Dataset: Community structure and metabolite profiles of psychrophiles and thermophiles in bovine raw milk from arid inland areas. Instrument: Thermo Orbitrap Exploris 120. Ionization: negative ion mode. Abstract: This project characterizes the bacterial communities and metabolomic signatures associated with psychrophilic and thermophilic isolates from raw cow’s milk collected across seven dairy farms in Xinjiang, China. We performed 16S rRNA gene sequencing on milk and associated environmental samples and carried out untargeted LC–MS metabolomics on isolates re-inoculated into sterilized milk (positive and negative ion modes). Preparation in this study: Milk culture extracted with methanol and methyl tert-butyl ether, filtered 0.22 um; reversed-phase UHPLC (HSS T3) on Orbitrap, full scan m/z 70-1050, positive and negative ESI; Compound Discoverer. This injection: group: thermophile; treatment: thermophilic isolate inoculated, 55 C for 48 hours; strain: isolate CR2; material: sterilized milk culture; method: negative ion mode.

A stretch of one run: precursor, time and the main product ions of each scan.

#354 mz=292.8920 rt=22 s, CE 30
m/z 274.8819 Th, 100 / 84.4746 Th, 26 / 69.9982 Th, 25 / 56.2712 Th, 24 / 99.9063 Th, 24.

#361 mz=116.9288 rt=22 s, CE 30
m/z 116.9289 Th, 100 / 99.9261 Th, 2 / 73.0299 Th, 1.

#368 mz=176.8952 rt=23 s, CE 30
m/z 176.8958 Th, 100 / 48.6215 Th, 21 / 72.7385 Th, 21 / 70.9584 Th, 19 / 170.0527 Th, 18.

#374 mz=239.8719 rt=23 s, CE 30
m/z 239.8715 Th, 100 / 66.3865 Th, 12 / 145.2880 Th, 10 / 58.9939 Th, 9 / 68.2284 Th, 8.

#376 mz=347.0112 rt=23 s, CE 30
m/z 173.0459 Th, 100 / 129.0559 Th, 22 / 76.5562 Th, 10 / 103.3605 Th, 9.

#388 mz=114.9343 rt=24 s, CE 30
m/z 114.9344 Th, 100 / 56.9291 Th, 5 / 71.0145 Th, 3.

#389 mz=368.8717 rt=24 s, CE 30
m/z 111.0519 Th, 100 / 71.0226 Th, 97 / 280.7346 Th, 91 / 211.8357 Th, 84.

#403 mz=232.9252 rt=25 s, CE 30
m/z 232.9250 Th, 100 / 214.9158 Th, 63 / 121.7058 Th, 17 / 63.1879 Th, 15.

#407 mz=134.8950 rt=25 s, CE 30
m/z 134.8949 Th, 100 / 103.6578 Th, 7 / 57.8334 Th, 7 / 90.2757 Th, 7 / 74.6856 Th, 6 / 73.6654 Th, 6 / 59.7314 Th, 6 / 67.2307 Th, 6.

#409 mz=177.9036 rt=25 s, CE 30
m/z 177.9039 Th, 100 / 163.0158 Th, 28 / 63.3883 Th, 27 / 72.5763 Th, 24 / 46.6331 Th, 24 / 55.1456 Th, 23.

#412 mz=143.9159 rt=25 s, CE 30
m/z 99.9260 Th, 100 / 143.9166 Th, 32 / 49.0217 Th, 12 / 99.0827 Th, 12.

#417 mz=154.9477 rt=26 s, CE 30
m/z 154.9473 Th, 100 / 111.0203 Th, 36 / 107.0255 Th, 18 / 132.2137 Th, 16.
